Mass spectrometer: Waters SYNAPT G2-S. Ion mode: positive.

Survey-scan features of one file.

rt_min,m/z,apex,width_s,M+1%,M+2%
12.77,130.160,1.9e2,39,-,-
12.77,111.067,1.9e2,47,-,-
12.77,217.082,1.8e2,107,-,-
12.77,262.182,1.8e2,40,-,-
12.77,164.081,1.8e2,47,-,-
12.77,256.264,1.8e2,55,-,-
12.77,160.087,1.4e2,36,-,-
12.82,339.158,9.9e2,15,-,-
12.82,165.103,3.4e2,39,-,-
12.82,811.753,3.2e2,47,-,-
12.82,192.114,2.4e2,55,-,-
12.82,163.086,2.3e2,39,-,-
12.82,352.902,2.0e2,40,-,-
12.82,106.066,2.0e2,43,-,-
12.82,291.227,1.6e2,47,-,-
12.82,132.988,1.4e2,28,-,-
12.90,313.159,2.7e2,20,-,-
12.90,258.275,2.2e2,47,-,-
12.90,413.324,2.1e2,47,-,-
12.90,281.136,2.0e2,44,-,-
12.90,235.169,1.9e2,91,-,-
12.90,303.143,1.7e2,28,-,-
12.90,121.076,1.6e2,31,-,-
12.90,427.244,1.3e2,28,-,-
12.96,443.208,3.1e2,28,-,-
12.96,295.153,3.0e2,39,-,-
12.96,221.076,2.6e2,52,-,-
12.96,249.148,2.5e2,39,-,-
12.96,259.152,2.3e2,28,-,-
12.96,126.084,2.0e2,20,-,-
12.96,342.268,1.7e2,23,-,-
13.04,271.152,9.5e2,75,-,-
13.04,158.097,8.9e2,107,-,-
13.04,191.105,2.7e2,141,-,-
13.04,312.257,2.3e2,43,-,-
13.04,277.103,2.3e2,79,-,-
13.04,313.216,1.9e2,21,-,-
13.04,375.218,1.8e2,28,-,-
13.04,152.106,1.5e2,47,-,-
13.09,187.127,7.8e2,94,-,-
